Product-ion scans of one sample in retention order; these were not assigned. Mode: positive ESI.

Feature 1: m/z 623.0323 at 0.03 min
540.0048 : 100.0
623.0338 : 100.0
558.0125 : 43.1
331.9572 : 37.5
477.9911 : 27.7
455.9891 : 26.7
393.9698 : 26.0
415.9729 : 19.5
541.0110 : 17.6
475.9911 : 17.4

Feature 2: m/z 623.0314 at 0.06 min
540.0049 : 100.0
623.0319 : 85.6
558.0152 : 60.2
477.9874 : 41.7
393.9613 : 30.8
541.0076 : 25.0
413.9766 : 23.4
393.9962 : 21.2
475.9891 : 20.5
415.9716 : 20.3

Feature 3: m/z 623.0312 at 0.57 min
623.0327 : 100.0
540.0048 : 93.1
558.0198 : 46.4
477.9939 : 38.3
393.9737 : 23.0
475.9987 : 22.1
395.9649 : 20.9
413.9780 : 20.4
559.0145 : 17.2
352.9377 : 16.4

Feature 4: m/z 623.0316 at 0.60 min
623.0275 : 100.0
540.0054 : 94.0
558.0159 : 43.5
477.9913 : 29.0
393.9666 : 28.3
415.9712 : 19.5
413.9827 : 15.7
414.9698 : 15.6
475.9925 : 15.3
455.9869 : 15.2

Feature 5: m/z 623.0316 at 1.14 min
623.0312 : 100.0
540.0089 : 80.3
475.9834 : 39.5
393.9681 : 39.3
477.9844 : 35.8
558.0152 : 34.5
413.9793 : 33.8
351.9558 : 26.6
125.9935 : 23.9
541.0111 : 22.6

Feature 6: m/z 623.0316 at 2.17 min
623.0303 : 100.0
540.0052 : 82.2
477.9835 : 39.8
393.9667 : 23.7
558.0177 : 19.3
413.9761 : 18.9
329.9574 : 17.3
475.9925 : 17.0
289.9420 : 16.6
478.9845 : 14.5

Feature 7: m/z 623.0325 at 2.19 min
540.0079 : 100.0
623.0302 : 81.7
558.0267 : 47.3
477.9918 : 39.4
455.9884 : 33.1
457.0063 : 21.6
541.0128 : 20.9
602.0129 : 20.4
393.9724 : 19.1
475.9910 : 18.4

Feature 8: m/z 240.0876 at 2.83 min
180.0695 : 100.0
195.0915 : 51.4
194.0822 : 48.8
179.0604 : 34.4
196.0965 : 23.2
193.0735 : 22.3
192.0693 : 18.6
226.0753 : 15.6
169.0780 : 13.4
121.0447 : 12.7

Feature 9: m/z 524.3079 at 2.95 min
314.1713 : 100.0
217.1166 : 86.8
315.1724 : 36.3
155.0814 : 24.0
218.1191 : 16.4
149.0975 : 14.2
184.1163 : 14.2
315.2101 : 14.2
398.8053 : 14.2
251.0996 : 13.8

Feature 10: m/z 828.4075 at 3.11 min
488.1979 : 100.0
489.2053 : 42.8
242.1461 : 32.0
587.2615 : 28.6
341.1453 : 21.5
470.1837 : 21.3
391.1525 : 21.1
244.0898 : 19.3
828.4113 : 18.4
341.2259 : 16.8

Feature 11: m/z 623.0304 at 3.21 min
540.0070 : 100.0
623.0295 : 88.9
477.9832 : 48.0
541.0089 : 33.6
413.9853 : 28.1
414.9881 : 26.3
475.9992 : 26.0
136.0719 : 25.4
412.0030 : 25.1
429.7066 : 24.0

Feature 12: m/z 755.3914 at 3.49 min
440.2510 : 100.0
212.1031 : 53.1
229.1535 : 33.4
413.1995 : 16.3
300.1235 : 14.6
500.1110 : 14.6
637.5631 : 14.6
214.2331 : 14.0
326.0441 : 14.0
343.1877 : 13.7

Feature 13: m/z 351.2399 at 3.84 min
261.0209 : 100.0
102.0958 : 28.7
274.0981 : 26.4
160.0430 : 25.8
202.1113 : 24.8
273.0854 : 23.0
228.1445 : 17.5
263.1269 : 16.5
227.0929 : 16.1
205.0183 : 15.2

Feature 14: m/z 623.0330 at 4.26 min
623.0308 : 100.0
540.0049 : 67.2
455.9908 : 31.9
475.9930 : 29.5
415.9696 : 26.3
289.9401 : 20.3
477.9951 : 19.6
353.9526 : 18.8
413.9762 : 18.7
393.9666 : 17.4

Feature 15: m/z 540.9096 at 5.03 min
354.9441 : 100.0
352.9482 : 67.3
379.0350 : 66.7
381.0286 : 64.8
540.9106 : 38.7
210.0663 : 38.0
153.0018 : 27.0
380.0313 : 25.3
200.9526 : 23.3
382.0362 : 21.9

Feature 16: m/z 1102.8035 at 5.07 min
562.8938 : 100.0
564.8884 : 39.5
542.9155 : 34.3
561.9003 : 30.7
540.9120 : 29.3
560.8990 : 27.1
539.9157 : 19.3
564.9565 : 14.6
565.8940 : 11.8
412.8967 : 11.2

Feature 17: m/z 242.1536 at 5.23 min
184.0759 : 100.0
159.0678 : 45.5
185.0793 : 31.8
168.0833 : 20.2
170.0613 : 17.0
242.1526 : 15.1
120.0451 : 14.2
156.0804 : 13.2
172.0774 : 12.5
186.0835 : 11.0

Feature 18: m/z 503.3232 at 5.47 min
260.1645 : 100.0
244.1697 : 76.1
261.1641 : 22.4
245.1712 : 20.7
235.1361 : 13.1
244.0745 : 13.1
175.0306 : 12.5
209.9057 : 12.0
485.3390 : 11.6
262.1617 : 10.6

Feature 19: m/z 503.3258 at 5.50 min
260.1627 : 100.0
244.1689 : 87.1
261.1641 : 14.7
245.1726 : 9.0
244.2076 : 7.1
176.0654 : 6.6
167.0188 : 6.0
198.9328 : 5.9
131.0658 : 5.7
186.0901 : 5.5

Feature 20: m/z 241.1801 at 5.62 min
159.0679 : 100.0
172.0773 : 65.7
184.0756 : 21.8
132.0783 : 21.1
128.0477 : 17.2
158.0642 : 16.0
162.0521 : 13.8
149.0658 : 12.9
160.0692 : 11.7
191.0556 : 11.7

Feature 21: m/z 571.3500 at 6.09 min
286.1781 : 100.0
437.1917 : 48.6
95.0855 : 13.7
406.9203 : 12.8
438.1849 : 11.6
354.2280 : 11.3
184.0743 : 10.7
288.1776 : 10.5
86.0937 : 10.1
371.1828 : 10.1

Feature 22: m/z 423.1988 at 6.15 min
423.1994 : 100.0
338.8893 : 4.8
202.1252 : 4.7
164.9293 : 4.6
181.0914 : 4.4
333.9932 : 4.4
421.2310 : 4.3
254.2465 : 4.2
353.1693 : 4.0
419.2546 : 3.8

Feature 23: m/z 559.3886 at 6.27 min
272.2000 : 100.0
288.1953 : 99.7
289.1987 : 29.5
270.1856 : 29.0
273.2029 : 23.3
271.1881 : 6.6
537.2280 : 4.4
274.2679 : 4.3
292.1633 : 4.1
325.0757 : 4.0

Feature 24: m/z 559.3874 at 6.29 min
272.2002 : 100.0
288.1959 : 98.6
270.1842 : 35.3
273.2034 : 24.3
289.2002 : 15.5
102.0671 : 7.5
110.0351 : 7.3
386.1206 : 7.0
265.8629 : 6.8
159.0697 : 6.7

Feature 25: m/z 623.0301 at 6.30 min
540.0057 : 100.0
623.0337 : 84.1
393.9746 : 33.8
477.9893 : 32.7
413.9840 : 30.8
558.0212 : 25.8
475.9868 : 20.8
416.9700 : 20.1
455.9828 : 20.1
329.9575 : 19.9

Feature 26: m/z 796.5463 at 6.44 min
796.5456 : 100.0
230.1487 : 36.5
777.0481 : 36.0
387.1765 : 32.2
450.8145 : 31.3
757.1839 : 31.3
393.1053 : 29.9
394.2807 : 27.5
395.0231 : 27.5
264.2742 : 27.0

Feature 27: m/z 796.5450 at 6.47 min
796.5446 : 100.0
574.9534 : 33.3
661.6431 : 29.7
411.1815 : 27.9
555.1318 : 27.9
558.1945 : 27.5
602.0093 : 27.5
703.9193 : 26.6
367.1416 : 25.2
537.4767 : 23.9

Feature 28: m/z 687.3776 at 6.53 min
409.1888 : 100.0
335.1526 : 24.7
353.1635 : 20.5
354.0947 : 19.8
685.4349 : 18.6
354.1636 : 18.0
595.3344 : 15.4
410.1935 : 14.9
390.2173 : 12.6
266.1386 : 12.3

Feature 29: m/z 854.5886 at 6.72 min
854.5881 : 100.0
518.3109 : 91.6
104.1137 : 72.0
80.9477 : 70.1
524.2637 : 63.6
419.1487 : 60.8
131.0022 : 53.3
810.0449 : 52.3
331.2444 : 51.4
672.3113 : 50.5

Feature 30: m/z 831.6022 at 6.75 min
184.0728 : 100.0
233.1746 : 22.8
291.2127 : 22.8
117.0895 : 19.6
234.1857 : 14.4
159.1424 : 14.0
164.0089 : 13.8
413.2601 : 13.8
331.0597 : 13.1
498.2589 : 13.1

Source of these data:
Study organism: Homo sapiens
Instrument: maXis
Preparation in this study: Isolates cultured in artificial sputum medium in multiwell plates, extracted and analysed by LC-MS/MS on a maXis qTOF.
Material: culture
Medium: artificial sputum medium
Data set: CF Strains ASM Media
